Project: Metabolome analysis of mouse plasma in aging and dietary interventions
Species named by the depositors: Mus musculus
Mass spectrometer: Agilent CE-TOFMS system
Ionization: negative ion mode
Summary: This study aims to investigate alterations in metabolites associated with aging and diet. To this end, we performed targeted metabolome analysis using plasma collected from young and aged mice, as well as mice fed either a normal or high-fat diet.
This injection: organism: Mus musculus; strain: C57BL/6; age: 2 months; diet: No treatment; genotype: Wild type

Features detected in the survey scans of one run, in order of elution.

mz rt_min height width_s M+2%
90.001 14.01 4.6e3 3 -
60.672 14.01 3.0e3 4 -
118.907 14.02 1.5e3 3 -
121.637 14.02 1.4e3 4 -
60.908 14.03 2.5e3 5 -
61.436 14.04 1.8e3 5 -
61.090 14.05 2.9e3 7 -
123.990 14.05 1.4e3 9 -
58.713 14.06 4.0e3 7 -
62.025 14.06 2.4e3 11 -
124.031 14.06 1.8e3 5 -
60.690 14.07 3.1e3 13 -
60.840 14.07 2.7e3 5 -
120.817 14.07 2.6e3 4 -
150.043 14.09 1.4e3 9 -
60.184 14.10 6.8e3 13 -
61.513 14.10 1.8e3 6 -
61.541 14.10 1.7e3 4 -
60.206 14.11 6.3e3 9 -
61.135 14.11 2.7e3 9 -
121.759 14.11 1.4e3 5 -
58.807 14.13 4.1e3 7 -
121.798 14.13 1.4e3 7 -
58.656 14.14 3.8e3 9 -
61.253 14.14 2.1e3 5 -
117.920 14.14 1.3e3 9 -
682.025 14.15 1.4e3 20 -
121.727 14.15 1.4e3 5 -
94.990 14.16 2.0e3 11 -
60.573 14.17 3.9e3 4 -
60.541 14.17 3.7e3 5 -
61.089 14.17 3.0e3 5 -
65.999 14.17 1.5e3 35 -
121.412 14.19 1.9e3 4 -
150.048 14.19 1.4e3 7 -
123.993 14.21 1.9e3 10 -
118.603 14.21 1.8e3 6 -
153.020 14.22 2.2e3 9 -
61.327 14.23 2.0e3 12 -
92.280 14.24 3.6e3 5 -
61.787 14.24 1.4e3 8 -
344.977 14.24 1.4e3 90 -
150.043 14.25 1.7e3 7 -
60.233 14.26 5.8e3 6 -
120.920 14.26 2.6e3 7 -
122.041 14.26 2.5e3 4 -
121.175 14.26 2.2e3 5 -
92.514 14.26 2.0e3 6 -
121.329 14.26 1.9e3 3 -
91.036 14.26 1.6e3 5 -
59.954 14.27 7.4e3 7 -
60.315 14.27 5.1e3 5 -
120.408 14.27 4.1e3 6 -
120.958 14.27 2.5e3 4 -
58.585 14.29 3.3e3 5 -
62.031 14.29 2.4e3 10 -
60.963 14.29 2.3e3 5 -
123.989 14.29 1.9e3 6 -
61.733 14.29 1.5e3 5 -
92.603 14.31 1.8e3 5 -
194.984 14.32 2.8e3 11 -
60.935 14.32 2.6e3 5 -
61.513 14.32 1.7e3 4 -
118.831 14.32 1.6e3 9 -
61.829 14.33 1.5e3 5 -
58.941 14.34 4.5e3 5 -
61.090 14.34 3.0e3 8 -
121.707 14.34 1.4e3 3 -
58.727 14.35 4.1e3 5 -
121.971 14.35 1.3e3 10 -
61.541 14.36 1.8e3 6 -
92.190 14.38 4.9e3 7 -
120.510 14.38 3.9e3 7 -
61.418 14.38 1.9e3 6 -
137.036 14.39 2.3e3 10 -
120.644 14.40 3.3e3 7 -
118.673 14.40 1.7e3 7 -
61.263 14.41 2.1e3 5 -
121.727 14.41 1.4e3 5 -
60.184 14.42 6.6e3 16 -
58.811 14.42 4.6e3 7 -
94.991 14.42 1.8e3 18 -
118.343 14.43 2.0e3 4 -
121.637 14.43 1.5e3 7 -
61.957 14.43 1.4e3 6 -
123.993 14.44 1.9e3 15 -
120.173 14.45 7.0e3 9 -
58.833 14.45 4.2e3 9 -
60.699 14.45 3.2e3 7 -
58.784 14.46 4.4e3 9 -
58.616 14.46 3.7e3 9 -
61.372 14.46 1.9e3 5 -
60.963 14.48 2.5e3 10 -
60.319 14.49 5.2e3 7 -
121.701 14.49 1.5e3 7 -
115.038 14.50 2.0e3 13 -
118.983 14.50 1.7e3 5 -
121.399 14.51 1.9e3 9 -
152.063 14.51 1.7e3 11 -
124.031 14.52 1.7e3 5 -
118.768 14.52 1.6e3 4 -
118.463 14.53 1.8e3 5 -
150.048 14.53 1.5e3 15 -
92.246 14.54 3.9e3 10 -
144.995 14.55 2.4e3 74 -
60.963 14.56 2.5e3 10 -
118.697 14.56 1.8e3 7 -
61.618 14.56 1.6e3 7 -
92.224 14.61 4.3e3 9 -
61.417 14.61 1.9e3 7 -
61.472 14.61 1.8e3 6 -
118.933 14.61 1.8e3 17 -
60.763 14.63 3.0e3 7 -
120.791 14.63 2.9e3 4 -
121.194 14.63 2.3e3 5 -
152.059 14.63 1.6e3 12 -
61.728 14.63 1.5e3 3 -
144.991 14.64 2.1e3 13 -
60.681 14.65 3.2e3 8 -
106.021 14.65 1.7e3 4 -
77.023 14.65 1.5e3 13 -
60.166 14.66 7.0e3 3 -
188.984 14.66 2.1e3 5 -
123.989 14.66 1.8e3 8 -
61.121 14.68 2.5e3 4 -
62.028 14.70 2.6e3 7 -
152.063 14.70 1.6e3 3 -
61.673 14.70 1.5e3 5 -
61.700 14.70 1.5e3 7 -
59.913 14.71 7.9e3 12 -
120.600 14.71 3.4e3 5 -
194.983 14.71 2.7e3 14 -
150.048 14.71 1.5e3 4 -
61.792 14.72 1.4e3 7 -
117.965 14.74 1.7e3 7 -
120.280 14.75 5.3e3 5 -
155.004 14.75 2.0e3 73 -
61.499 14.75 1.8e3 5 -
121.201 14.76 2.3e3 7 -
61.582 14.76 1.6e3 4 -
124.040 14.76 1.6e3 5 -
89.027 14.79 2.7e3 20 -
118.084 14.79 1.8e3 3 -
61.559 14.79 1.7e3 8 -
134.044 14.80 2.8e3 5 -
121.175 14.80 2.5e3 3 -
120.312 14.82 4.9e3 5 -
61.696 14.82 1.5e3 5 -
60.772 14.83 2.9e3 7 -
61.719 14.83 1.5e3 5 -
120.184 14.84 6.9e3 3 -
91.038 14.84 3.2e3 3 -
77.023 14.84 2.7e3 11 -
106.021 14.84 2.0e3 3 -
121.406 14.84 1.9e3 9 -
124.035 14.85 1.9e3 9 -
123.993 14.85 1.8e3 5 -
118.729 14.85 1.6e3 5 -
60.184 14.87 6.7e3 21 -
120.580 14.87 3.5e3 4 -
61.386 14.87 1.9e3 9 -
308.099 14.88 2.3e3 11 -
60.654 14.89 3.3e3 5 -
61.203 14.89 2.4e3 5 -
94.992 14.89 1.9e3 17 -
118.109 14.90 1.8e3 5 -
59.945 14.91 7.3e3 5 -
118.040 14.92 1.9e3 5 -
61.408 14.92 1.8e3 7 -
120.408 14.94 4.2e3 5 -
62.094 14.94 1.3e3 5 -
58.820 14.95 4.3e3 7 -
60.518 14.95 4.1e3 5 -
92.357 14.95 3.0e3 3 -
144.995 14.95 2.1e3 51 -
118.343 14.95 2.0e3 9 -
61.696 14.95 1.5e3 4 -
60.166 14.97 6.9e3 16 -
60.649 14.97 3.5e3 3 -
194.983 14.97 2.6e3 18 -
106.025 14.97 1.8e3 7 -
120.281 14.98 5.6e3 13 -
120.173 14.99 7.2e3 29 -
120.350 14.99 4.7e3 13 -
61.272 14.99 2.2e3 5 -
137.047 14.99 2.0e3 55 -
123.989 14.99 1.8e3 7 -
60.184 15.00 7.0e3 3 -
60.324 15.00 5.3e3 7 -
60.699 15.01 3.2e3 5 -
120.702 15.01 2.9e3 6 -
59.931 15.02 7.6e3 4 -
120.561 15.02 3.8e3 13 -
60.356 15.03 5.0e3 5 -
103.040 15.03 2.6e3 17 -
118.476 15.03 1.8e3 6 -
120.434 15.04 4.2e3 5 -
121.188 15.04 2.4e3 9 -
118.261 15.04 1.9e3 5 -
60.564 15.09 3.6e3 6 -
